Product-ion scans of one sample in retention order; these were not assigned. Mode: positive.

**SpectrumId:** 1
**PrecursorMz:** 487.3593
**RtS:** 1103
71.050 5
81.017 5
90.977 5
105.070 5
117.073 5
150.090 5
156.955 6
158.965 12
165.114 15
193.110 5
194.115 6
197.975 8
216.920 11
487.361 100
END

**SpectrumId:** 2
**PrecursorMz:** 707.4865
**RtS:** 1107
62.981 8
82.944 9
90.977 6
106.951 10
142.059 4
158.964 4
162.946 5
175.042 5
214.910 4
264.938 5
287.896 4
393.822 7
480.340 4
707.488 100
END

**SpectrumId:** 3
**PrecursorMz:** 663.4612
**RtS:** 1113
76.018 9
78.954 8
90.977 14
99.044 7
128.955 6
194.117 9
195.113 8
210.109 6
289.199 8
317.981 7
529.249 7
555.352 11
570.271 8
663.462 100
END

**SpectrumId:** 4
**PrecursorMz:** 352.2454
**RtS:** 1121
61.010 7
80.946 7
81.018 100
90.976 6
94.027 12
95.030 5
101.043 7
109.101 5
129.073 5
150.088 16
165.111 18
180.099 7
194.116 79
210.114 7
END

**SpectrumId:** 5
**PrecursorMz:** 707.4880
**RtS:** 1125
67.052 5
87.044 6
90.976 12
112.049 4
120.971 4
156.953 5
158.964 6
226.957 5
228.170 7
229.105 6
266.869 4
315.181 5
378.921 5
707.487 100
END

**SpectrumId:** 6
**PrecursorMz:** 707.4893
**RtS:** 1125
90.976 6
119.088 3
158.964 6
238.125 4
270.013 5
310.906 4
375.303 3
455.862 4
477.264 4
483.475 4
498.824 6
604.794 5
705.424 6
707.485 100
END

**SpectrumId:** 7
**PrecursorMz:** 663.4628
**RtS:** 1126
55.055 5
57.073 5
113.139 3
134.019 4
136.052 3
136.061 4
140.961 3
165.109 4
185.072 4
218.918 3
292.932 3
529.252 4
537.283 3
663.463 100
END

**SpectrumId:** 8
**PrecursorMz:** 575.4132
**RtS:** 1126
89.059 4
188.082 4
198.123 2
218.967 3
223.134 2
226.954 3
291.181 3
302.892 3
366.826 2
384.192 4
517.282 3
537.333 3
573.489 3
575.413 100
END

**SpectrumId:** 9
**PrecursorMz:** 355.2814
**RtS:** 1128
61.010 70
63.007 7
69.069 9
75.026 11
79.002 9
82.943 11
83.084 8
99.062 25
101.040 8
113.078 12
114.081 8
172.076 45
186.094 11
355.283 100
END

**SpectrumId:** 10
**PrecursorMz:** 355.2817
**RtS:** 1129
59.030 7
61.009 15
71.032 6
77.006 8
85.099 6
89.043 5
99.061 15
101.044 5
113.078 5
129.073 5
159.067 9
172.076 19
186.092 13
355.283 100
END

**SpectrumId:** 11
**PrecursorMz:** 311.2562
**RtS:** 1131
81.068 10
82.943 6
86.024 7
109.101 9
123.044 9
142.942 9
155.111 8
165.054 8
165.129 6
177.168 8
178.076 7
233.224 10
293.248 8
311.256 100
END

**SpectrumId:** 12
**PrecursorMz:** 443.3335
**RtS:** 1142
114.112 10
156.959 7
178.902 11
255.987 6
369.251 5
443.335 100
END

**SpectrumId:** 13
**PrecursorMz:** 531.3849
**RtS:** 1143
125.057 8
136.061 6
156.955 7
181.024 6
194.114 6
261.077 6
294.224 7
423.004 5
531.387 100
END

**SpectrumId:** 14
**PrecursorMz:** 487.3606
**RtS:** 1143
57.069 11
80.947 22
81.018 13
90.976 8
156.140 10
158.929 7
194.115 8
216.924 15
226.952 15
306.243 9
343.197 10
350.229 9
377.267 7
487.360 100
END

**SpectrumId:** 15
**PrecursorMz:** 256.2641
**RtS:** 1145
57.071 14
58.062 10
69.068 8
83.084 9
102.092 13
116.108 7
139.113 10
144.140 9
157.082 8
158.154 10
167.076 11
191.106 11
214.221 7
256.265 100
END

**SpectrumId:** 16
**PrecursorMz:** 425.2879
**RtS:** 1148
55.053 12
156.956 5
158.096 7
171.005 9
173.076 7
194.116 8
200.138 7
349.285 5
367.194 6
393.227 7
423.386 5
425.286 100
END

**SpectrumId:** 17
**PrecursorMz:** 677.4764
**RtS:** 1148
81.017 6
81.031 9
89.054 8
90.979 11
93.070 7
100.078 7
112.054 6
121.102 6
125.000 6
158.964 17
224.062 6
226.958 5
624.535 12
677.480 100
END

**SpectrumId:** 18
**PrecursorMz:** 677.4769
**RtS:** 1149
80.947 5
202.929 4
213.149 4
226.949 11
304.859 5
332.973 4
352.244 3
407.207 5
426.797 7
428.316 6
469.805 5
515.270 5
585.213 6
677.481 100
END

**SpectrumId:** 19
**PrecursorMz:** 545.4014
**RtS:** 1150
80.947 9
95.087 5
123.080 5
150.088 5
154.086 3
156.953 4
158.962 8
175.032 5
216.922 4
225.036 4
226.158 5
421.859 3
473.168 6
545.402 100
END

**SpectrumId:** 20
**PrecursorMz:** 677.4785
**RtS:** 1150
85.995 7
90.977 9
134.017 8
161.021 7
165.113 6
177.090 8
184.072 14
191.010 5
319.188 6
334.857 6
366.829 5
515.259 5
645.408 5
677.477 100
END

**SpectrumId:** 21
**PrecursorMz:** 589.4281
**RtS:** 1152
157.089 3
164.919 3
175.063 2
239.091 4
248.095 3
258.954 4
319.152 3
320.231 3
328.146 3
378.315 3
390.860 3
476.422 4
565.382 6
589.428 100
END

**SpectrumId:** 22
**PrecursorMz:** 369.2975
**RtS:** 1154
69.070 7
96.992 11
97.990 5
134.979 5
158.094 5
173.078 3
177.070 5
188.145 5
251.234 3
369.299 100
END

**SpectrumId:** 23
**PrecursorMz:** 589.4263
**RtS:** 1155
90.975 5
139.075 4
144.943 4
162.945 5
192.041 4
216.927 4
232.895 4
242.189 5
268.901 4
363.932 4
387.092 4
517.361 4
587.547 5
589.427 100
END

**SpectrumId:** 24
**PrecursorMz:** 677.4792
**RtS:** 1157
71.072 10
81.017 14
90.976 8
96.922 11
133.086 10
164.921 9
166.066 10
184.073 27
194.115 12
202.164 12
222.909 11
269.867 13
325.277 9
677.478 100
END

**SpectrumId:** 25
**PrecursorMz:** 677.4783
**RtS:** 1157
90.977 12
188.151 6
200.950 6
226.954 12
268.972 6
269.171 6
270.978 8
274.963 8
277.107 6
278.896 8
288.922 7
292.929 8
631.368 8
677.478 100
END

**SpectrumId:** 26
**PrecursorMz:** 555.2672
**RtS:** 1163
89.059 10
90.979 12
124.939 15
161.018 7
164.921 7
198.975 62
199.978 9
216.982 8
223.061 8
226.950 20
300.081 8
463.218 57
553.358 7
555.266 100
END

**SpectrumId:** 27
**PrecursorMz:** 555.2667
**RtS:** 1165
69.070 13
82.944 8
105.029 12
124.937 16
158.963 11
191.001 10
198.974 87
199.978 13
216.923 12
226.952 10
463.221 88
464.230 9
553.352 8
555.268 100
END

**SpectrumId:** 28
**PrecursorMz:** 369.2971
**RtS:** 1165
95.083 9
96.923 5
96.994 22
102.063 9
166.062 6
179.103 4
197.097 7
209.077 5
232.090 8
267.000 5
299.153 5
309.164 6
331.209 9
369.297 100
END

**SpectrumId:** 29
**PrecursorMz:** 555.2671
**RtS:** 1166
57.069 5
69.067 6
90.979 6
124.938 6
198.974 100
226.955 12
230.160 6
252.984 4
266.874 6
339.283 5
371.103 4
463.220 34
464.228 14
555.267 88
END

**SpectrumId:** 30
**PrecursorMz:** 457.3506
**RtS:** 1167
80.946 5
90.062 6
90.978 9
95.086 6
132.079 6
132.102 8
134.094 3
139.025 9
158.968 7
184.987 4
202.158 7
210.109 3
342.224 5
457.350 100
END

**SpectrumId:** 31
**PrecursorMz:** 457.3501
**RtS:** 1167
69.070 6
87.044 5
107.966 6
128.953 5
132.082 9
148.109 8
156.955 3
184.987 5
185.083 6
252.971 5
334.216 8
457.352 100
END

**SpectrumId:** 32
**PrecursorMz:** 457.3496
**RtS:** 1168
84.962 5
86.095 8
121.088 10
132.103 4
285.191 6
309.277 5
397.246 5
457.351 100
END

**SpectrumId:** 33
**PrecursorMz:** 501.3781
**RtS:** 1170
81.069 10
90.976 5
158.964 4
170.969 5
171.120 3
174.127 8
198.129 5
226.953 6
227.955 12
264.850 3
499.518 4
501.378 100
END

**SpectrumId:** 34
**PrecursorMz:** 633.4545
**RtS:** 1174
81.017 9
90.977 31
121.100 8
158.966 11
165.112 24
165.128 8
225.144 6
226.951 68
312.039 7
352.885 7
366.828 6
409.836 7
536.317 7
633.452 100
END

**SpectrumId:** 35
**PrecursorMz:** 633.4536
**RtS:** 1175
81.018 19
90.976 26
97.104 9
165.112 18
172.108 6
174.937 7
194.116 6
224.939 7
226.951 56
244.119 6
307.243 9
493.392 6
617.583 7
633.452 100
END

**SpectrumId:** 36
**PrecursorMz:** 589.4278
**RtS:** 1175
90.977 8
107.051 6
110.072 6
147.069 4
156.956 11
195.119 4
226.953 4
234.896 5
309.169 5
343.177 6
380.328 3
457.338 4
545.365 5
589.428 100
END

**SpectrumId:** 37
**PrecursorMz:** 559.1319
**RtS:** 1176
90.976 8
108.081 3
156.110 2
158.962 4
162.813 2
162.941 4
192.997 3
218.924 7
272.238 2
287.008 4
294.936 2
490.193 4
559.131 100
END

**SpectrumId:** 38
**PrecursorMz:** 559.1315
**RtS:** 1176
73.046 3
81.033 3
82.942 2
158.964 3
200.950 2
216.924 6
218.923 4
226.949 3
279.250 3
280.206 2
292.934 3
304.268 2
442.322 2
559.131 100
END

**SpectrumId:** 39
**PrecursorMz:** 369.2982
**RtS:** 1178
73.046 37
96.992 5
134.059 4
151.072 3
158.098 3
205.020 2
222.937 5
225.043 5
232.904 3
236.956 3
266.998 5
293.211 3
299.056 4
369.298 100
END

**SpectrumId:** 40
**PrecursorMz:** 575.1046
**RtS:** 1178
55.053 52
70.065 61
77.040 54
90.981 49
97.101 58
106.952 58
226.949 61
242.909 62
312.990 48
418.351 41
561.234 42
573.243 51
573.318 59
575.103 100
END

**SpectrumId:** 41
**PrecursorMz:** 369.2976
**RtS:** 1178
73.046 33
96.922 3
98.991 3
112.895 4
129.990 4
143.087 3
158.948 4
200.140 3
205.016 3
207.034 3
267.000 5
281.047 4
303.247 3
369.298 100
END

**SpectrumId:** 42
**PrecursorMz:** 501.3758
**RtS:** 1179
80.947 3
158.965 11
162.051 8
172.091 3
215.132 4
226.952 3
232.206 5
239.239 4
294.921 4
298.915 5
331.225 5
477.730 3
483.275 3
501.374 100
END

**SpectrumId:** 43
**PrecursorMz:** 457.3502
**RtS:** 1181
62.982 7
80.947 7
107.061 10
142.940 8
147.051 7
184.988 6
252.974 6
255.062 4
300.176 6
369.140 4
387.291 8
457.350 100
END

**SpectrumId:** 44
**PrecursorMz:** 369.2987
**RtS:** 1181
73.045 8
80.947 7
98.918 8
139.014 7
156.952 8
176.068 10
182.091 9
194.113 12
232.895 10
242.134 10
254.077 9
290.283 11
299.053 6
369.298 100
END

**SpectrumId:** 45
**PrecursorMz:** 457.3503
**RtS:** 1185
90.976 9
95.087 9
125.061 10
223.066 7
304.895 10
424.772 7
457.351 100
END

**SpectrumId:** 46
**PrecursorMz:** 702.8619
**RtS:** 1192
73.027 11
90.977 76
156.953 15
158.963 10
174.127 7
213.022 7
226.952 100
228.955 14
296.855 6
361.929 8
362.924 8
371.163 6
535.304 6
633.454 8
END

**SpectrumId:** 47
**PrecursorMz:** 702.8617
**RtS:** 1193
73.027 9
90.976 66
95.084 7
158.964 29
170.976 7
175.034 7
193.008 6
194.115 11
226.950 100
264.132 7
294.942 8
362.919 7
369.294 8
430.920 7
END

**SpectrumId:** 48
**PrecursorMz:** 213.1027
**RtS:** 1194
83.090 9
95.087 7
118.053 9
142.066 9
143.070 11
144.079 11
145.083 11
145.100 8
155.062 10
169.075 67
170.084 49
171.088 8
198.081 48
213.104 100
END

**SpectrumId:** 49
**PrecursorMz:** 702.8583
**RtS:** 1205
85.100 9
89.059 15
90.977 70
158.965 11
224.940 7
226.952 100
227.951 7
284.883 8
292.930 14
304.894 8
308.908 9
433.076 9
563.499 8
635.397 7
END

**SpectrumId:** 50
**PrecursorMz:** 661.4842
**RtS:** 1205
84.088 9
90.977 9
134.097 8
147.116 8
153.090 6
158.974 6
166.920 6
226.951 22
249.111 7
299.164 7
321.967 7
375.326 7
643.144 7
661.483 100
END

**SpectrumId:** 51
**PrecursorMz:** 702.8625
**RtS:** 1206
89.059 8
90.977 83
158.966 15
162.941 9
164.919 10
224.941 19
226.952 100
226.999 8
292.930 10
294.938 8
430.945 9
561.486 10
670.459 9
700.806 8
END

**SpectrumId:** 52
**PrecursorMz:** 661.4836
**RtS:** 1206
80.948 5
90.977 10
91.979 5
142.936 4
158.965 10
175.032 5
176.066 5
200.954 6
221.136 5
255.972 6
274.984 4
320.960 8
521.456 6
661.486 100
END

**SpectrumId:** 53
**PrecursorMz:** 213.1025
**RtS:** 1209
90.050 5
111.036 4
117.057 15
142.066 3
143.062 6
143.072 6
155.058 5
168.071 8
169.076 75
170.086 35
198.081 25
199.083 6
213.104 100
END

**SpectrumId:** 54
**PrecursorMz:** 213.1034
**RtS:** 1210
53.037 8
116.048 5
118.064 17
120.078 6
125.100 7
142.055 6
144.071 9
157.075 6
169.077 67
170.083 62
171.085 8
181.086 7
198.078 45
213.103 100
END

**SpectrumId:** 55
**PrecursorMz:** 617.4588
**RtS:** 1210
82.944 12
90.976 12
140.066 6
176.066 7
177.113 8
184.114 8
190.170 8
198.126 9
216.175 11
238.157 8
284.909 8
294.227 12
464.427 8
617.458 100
END

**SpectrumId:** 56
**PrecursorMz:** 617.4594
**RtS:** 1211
117.090 5
162.943 8
226.952 11
246.087 5
266.192 3
406.340 5
409.360 5
423.143 3
478.679 3
502.342 3
617.458 100
END

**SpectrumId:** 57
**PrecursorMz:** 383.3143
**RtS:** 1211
81.070 8
97.100 15
156.957 8
167.030 5
178.957 7
194.153 14
199.038 8
226.163 9
258.036 11
307.232 8
327.228 6
383.315 100
END

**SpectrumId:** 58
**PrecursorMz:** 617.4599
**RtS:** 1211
57.031 3
80.947 4
101.073 2
157.097 4
159.099 3
226.954 8
264.170 3
267.153 3
269.171 2
290.923 3
312.195 2
562.402 3
615.944 3
617.459 100
END

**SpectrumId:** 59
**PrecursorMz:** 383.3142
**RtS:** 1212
57.070 12
97.101 9
101.009 4
120.988 6
135.117 8
140.958 10
257.104 11
282.188 4
383.312 100
END

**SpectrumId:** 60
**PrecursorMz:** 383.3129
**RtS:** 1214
381.843 10
383.315 100
383.526 6
END

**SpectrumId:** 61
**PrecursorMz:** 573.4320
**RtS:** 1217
81.072 6
90.975 5
117.092 3
132.987 4
175.034 4
177.109 3
190.108 4
221.137 4
222.125 3
226.949 5
232.894 7
242.852 2
514.437 3
573.432 100
END

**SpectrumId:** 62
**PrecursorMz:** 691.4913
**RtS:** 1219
85.100 8
90.975 26
129.986 9
149.020 8
158.966 8
216.921 22
226.953 57
292.928 16
294.940 10
417.909 11
550.491 10
662.354 8
689.674 9
691.493 100
END

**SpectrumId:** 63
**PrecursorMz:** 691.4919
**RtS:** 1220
80.947 16
90.977 18
156.953 8
158.964 14
176.068 4
178.024 4
216.924 4
224.942 6
226.952 19
282.902 4
284.896 5
379.220 4
549.480 5
691.492 100
END

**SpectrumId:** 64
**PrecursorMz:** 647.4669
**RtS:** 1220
108.087 5
121.102 6
164.110 5
174.129 6
175.134 5
176.064 5
224.942 4
377.199 6
505.382 8
506.389 6
602.345 6
618.591 5
628.402 5
647.471 100
END

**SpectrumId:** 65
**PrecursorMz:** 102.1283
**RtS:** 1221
58.066 17
59.060 31
60.043 7
74.097 5
102.127 100
END

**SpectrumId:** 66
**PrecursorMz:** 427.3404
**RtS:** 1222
90.976 3
96.923 3
107.086 2
156.955 12
158.962 3
177.067 2
183.078 2
191.032 2
223.002 2
224.940 11
231.093 2
286.248 3
290.919 2
427.340 100
END

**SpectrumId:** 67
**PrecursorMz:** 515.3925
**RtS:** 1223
59.061 2
62.982 2
105.070 2
133.088 2
137.095 2
174.937 2
174.962 2
176.064 2
183.071 3
197.081 2
226.951 3
231.097 2
301.162 2
515.391 100
END

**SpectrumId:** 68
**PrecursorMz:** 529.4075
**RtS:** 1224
90.976 6
108.079 2
152.101 2
172.929 2
191.028 2
200.950 2
218.156 2
223.138 3
226.950 1
265.964 2
327.228 2
487.052 1
527.383 2
529.407 100
END

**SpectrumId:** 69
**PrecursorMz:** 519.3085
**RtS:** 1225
83.085 12
158.965 12
168.082 8
172.111 7
181.065 7
189.102 13
242.928 6
278.195 6
303.186 6
326.147 8
476.367 9
517.365 14
517.404 6
519.309 100
END

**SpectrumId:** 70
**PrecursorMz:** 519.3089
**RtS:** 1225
163.151 3
184.076 7
189.098 3
210.124 5
281.112 3
292.927 4
308.236 3
309.280 7
338.280 5
378.314 3
420.360 7
512.416 3
517.369 16
519.309 100
END

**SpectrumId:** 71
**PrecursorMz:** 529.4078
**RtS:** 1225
59.049 3
115.076 3
132.988 2
144.931 2
189.100 2
198.971 3
216.923 2
226.952 2
265.962 2
381.867 2
414.407 3
521.861 2
527.393 2
529.408 100
END

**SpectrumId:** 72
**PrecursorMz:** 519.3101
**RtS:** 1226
105.068 7
167.057 5
189.100 7
190.106 7
196.112 7
198.129 5
268.205 6
278.193 6
279.190 6
351.292 11
383.166 6
488.431 8
517.374 12
519.307 100
END

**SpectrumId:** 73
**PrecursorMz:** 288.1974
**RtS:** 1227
90.977 10
104.051 10
118.067 9
146.062 34
147.068 73
174.053 16
175.062 25
176.068 7
179.086 10
186.052 9
187.063 9
188.072 20
189.074 20
288.197 100
END

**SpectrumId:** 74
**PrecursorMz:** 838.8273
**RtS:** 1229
80.947 17
90.977 89
98.919 11
158.962 17
162.941 13
169.050 13
169.978 16
213.009 13
224.942 22
226.951 100
312.037 12
360.916 16
362.929 18
430.911 27
END

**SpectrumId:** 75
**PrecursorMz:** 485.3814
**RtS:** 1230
81.019 5
96.080 2
156.955 7
163.112 3
175.067 3
184.112 3
184.981 3
260.239 2
262.936 3
312.289 2
374.305 2
412.358 3
429.310 3
485.382 100
END

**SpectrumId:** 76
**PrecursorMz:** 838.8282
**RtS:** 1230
85.998 10
90.977 97
121.104 10
156.955 15
158.964 31
162.940 20
195.004 9
226.951 100
292.932 25
310.920 11
362.925 27
368.219 15
430.912 18
596.803 9
END

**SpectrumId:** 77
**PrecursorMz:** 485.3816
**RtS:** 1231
67.051 2
129.991 2
135.073 2
135.083 2
156.957 2
165.114 2
171.093 3
214.918 2
224.941 3
317.173 2
383.220 2
441.201 2
442.002 2
485.381 100
END

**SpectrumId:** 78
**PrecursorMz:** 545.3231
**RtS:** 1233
63.998 7
72.083 5
90.976 10
98.097 5
216.921 7
224.934 4
235.095 5
262.157 5
274.244 4
350.186 4
376.296 4
468.242 4
527.536 4
545.324 100
END

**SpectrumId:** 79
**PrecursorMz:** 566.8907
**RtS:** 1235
70.063 7
90.976 29
97.076 5
156.956 25
158.966 24
173.113 6
181.095 6
202.163 7
208.111 5
226.952 100
228.176 5
292.928 12
326.278 6
352.883 5
END

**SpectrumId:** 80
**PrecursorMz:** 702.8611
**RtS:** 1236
90.978 37
124.083 8
129.989 6
133.086 6
156.956 6
158.964 6
226.952 100
227.958 7
292.929 16
294.940 9
348.270 6
362.927 6
561.484 11
670.900 8
END

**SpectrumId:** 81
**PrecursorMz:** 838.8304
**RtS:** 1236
86.002 14
90.977 95
91.980 18
156.954 53
158.965 77
224.937 13
226.952 100
252.874 16
260.164 21
294.944 28
324.878 15
362.924 45
430.913 27
496.894 14
END

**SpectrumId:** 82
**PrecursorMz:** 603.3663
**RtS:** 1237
71.084 10
90.977 9
93.068 8
129.988 8
158.100 6
158.964 7
253.952 8
318.951 7
332.844 6
418.889 6
430.258 7
545.316 7
577.268 7
603.363 100
END

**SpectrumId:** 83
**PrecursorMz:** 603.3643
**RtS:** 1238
158.967 11
162.048 5
180.007 6
186.132 5
229.122 5
266.187 4
266.872 6
336.265 4
488.424 4
577.324 4
585.358 4
592.820 4
601.544 6
603.367 100
END

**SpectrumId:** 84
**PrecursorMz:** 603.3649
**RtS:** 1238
64.977 5
80.947 4
81.069 3
90.977 7
128.957 5
129.986 10
144.932 4
185.081 3
222.138 3
282.133 4
529.277 4
585.356 4
601.550 5
603.365 100
END

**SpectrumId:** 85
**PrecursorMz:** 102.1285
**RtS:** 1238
58.065 19
59.059 4
74.096 22
102.128 100
END

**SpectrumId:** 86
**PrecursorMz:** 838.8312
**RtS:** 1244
80.951 13
90.977 96
98.919 16
135.003 14
156.954 40
158.966 21
176.066 25
190.991 12
226.951 100
227.956 16
266.925 13
294.939 28
362.927 53
430.917 25
END

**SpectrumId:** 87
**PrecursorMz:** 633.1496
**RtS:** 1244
73.047 5
80.948 3
81.017 5
90.977 32
158.964 12
164.920 3
165.113 4
194.115 4
224.944 5
226.952 55
227.957 3
255.160 3
292.930 3
633.149 100
END

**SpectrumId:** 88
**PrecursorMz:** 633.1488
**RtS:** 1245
90.977 19
144.930 2
156.955 5
158.964 12
162.942 2
165.111 5
208.030 2
223.075 2
224.940 4
225.062 2
226.953 56
292.930 6
372.102 2
633.149 100
END

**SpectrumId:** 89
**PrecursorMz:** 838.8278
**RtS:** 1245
59.049 13
90.977 100
156.954 19
158.965 23
199.073 8
226.953 83
292.931 13
294.928 11
362.930 27
386.235 8
419.353 8
430.910 15
619.823 8
750.323 8
END

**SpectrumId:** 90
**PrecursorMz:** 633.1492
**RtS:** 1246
73.047 2
75.043 2
90.977 11
156.956 3
158.964 8
165.113 2
191.000 3
213.146 1
224.945 3
226.952 29
227.958 2
292.931 5
631.598 2
633.149 100
END

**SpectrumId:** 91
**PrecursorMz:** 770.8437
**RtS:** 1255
90.977 59
97.106 13
156.955 16
158.964 100
164.919 12
184.984 20
195.002 29
226.952 93
294.940 13
362.930 36
430.910 28
498.898 20
566.891 22
711.471 13
END

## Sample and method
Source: Pseudomonas aeruginosa
MS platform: timsTOF Pro
Sample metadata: method: reversed-phase C18 LC-MS, ESI positive, timsTOF Pro; medium: LB medium; extract: methanol; material: bacterial cell pellet; strain: isolate MHH17546; time: grown to OD600 about 2
Dataset: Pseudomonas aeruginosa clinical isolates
